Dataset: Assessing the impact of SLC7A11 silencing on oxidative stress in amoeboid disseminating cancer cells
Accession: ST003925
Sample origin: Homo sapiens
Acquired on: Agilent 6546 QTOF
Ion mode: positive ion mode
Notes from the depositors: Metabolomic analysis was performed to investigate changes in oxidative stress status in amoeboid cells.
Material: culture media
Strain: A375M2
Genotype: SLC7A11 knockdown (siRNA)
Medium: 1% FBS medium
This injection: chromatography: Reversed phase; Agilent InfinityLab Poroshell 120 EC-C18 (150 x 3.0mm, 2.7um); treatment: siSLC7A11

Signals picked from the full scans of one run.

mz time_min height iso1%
982.998 7.17 5.9e3 -
199.069 7.19 3.7e4 -
165.030 7.19 2.8e4 -
355.142 7.19 1.9e4 29
753.122 7.19 1.8e4 -
311.151 7.19 1.3e4 25
775.105 7.19 1.1e4 44
449.161 7.19 1.0e4 -
564.009 7.19 1.0e4 -
951.068 7.19 9.7e3 39
739.978 7.19 7.7e3 -
967.032 7.19 7.7e3 -
791.073 7.19 7.6e3 -
566.001 7.19 5.9e3 -
755.117 7.19 5.7e3 -
410.039 7.20 3.7e4 17
648.127 7.20 3.6e4 23
601.966 7.20 1.7e4 -
586.000 7.20 1.6e4 21
109.004 7.20 1.2e4 -
824.091 7.20 8.9e3 -
632.149 7.20 8.0e3 45
777.927 7.20 7.6e3 -
426.005 7.20 6.9e3 -
862.034 7.20 6.0e3 -
201.078 7.20 5.5e3 -
144.101 7.22 3.4e4 -
301.141 7.22 1.7e4 -
354.149 7.22 1.4e4 -
304.148 7.22 1.3e4 -
432.022 7.22 9.9e3 -
607.982 7.22 9.0e3 -
670.107 7.22 8.8e3 -
654.138 7.22 6.7e3 -
846.064 7.22 6.4e3 -
623.949 7.22 6.3e3 -
799.911 7.22 6.2e3 -
220.933 7.24 4.0e4 -
370.126 7.24 3.9e4 18
256.164 7.24 3.0e4 -
527.162 7.24 2.9e4 23
481.002 7.24 2.6e4 -
249.082 7.24 2.1e4 -
725.104 7.24 1.9e4 -
511.190 7.24 1.9e4 31
549.144 7.24 1.9e4 25
483.136 7.24 1.7e4 31
423.134 7.24 1.4e4 46
793.245 7.24 1.3e4 -
465.033 7.24 1.3e4 -
533.171 7.24 1.3e4 -
283.066 7.24 1.2e4 -
747.086 7.24 1.1e4 -
418.878 7.24 1.1e4 -
815.230 7.24 1.1e4 -
658.256 7.24 1.0e4 -
821.247 7.24 9.9e3 -
440.860 7.24 8.7e3 -
183.101 7.24 8.1e3 -
725.326 7.24 8.0e3 41
678.946 7.24 7.1e3 -
545.245 7.24 7.0e3 -
775.087 7.24 6.7e3 -
1013.166 7.24 6.6e3 -
467.159 7.24 6.3e3 -
228.114 7.24 5.6e3 -
326.130 7.25 3.8e4 19
139.085 7.25 2.8e4 -
771.266 7.25 2.7e4 38
703.124 7.25 2.4e4 26
555.159 7.25 2.0e4 32
443.044 7.25 1.6e4 33
656.965 7.25 1.4e4 -
396.895 7.25 1.4e4 -
309.153 7.25 1.3e4 -
799.259 7.25 1.2e4 36
269.108 7.25 1.2e4 -
258.143 7.25 1.1e4 -
402.073 7.25 9.9e3 -
433.166 7.25 9.5e3 -
741.071 7.25 9.3e3 -
352.145 7.25 9.2e3 -
374.912 7.25 8.6e3 -
307.062 7.25 8.6e3 -
502.984 7.25 7.4e3 -
436.976 7.25 7.1e3 -
512.188 7.25 6.8e3 -
985.172 7.25 6.0e3 -
171.120 7.27 2.0e4 -
158.058 7.27 1.9e4 -
221.090 7.27 1.4e4 -
158.127 7.27 1.4e4 -
157.075 7.27 1.3e4 -
183.120 7.27 8.3e3 -
294.140 7.27 8.1e3 -
297.153 7.27 6.9e3 -
229.106 7.27 6.4e3 -
327.114 7.27 6.1e3 -
130.085 7.27 6.0e3 -
227.111 7.29 2.8e4 -
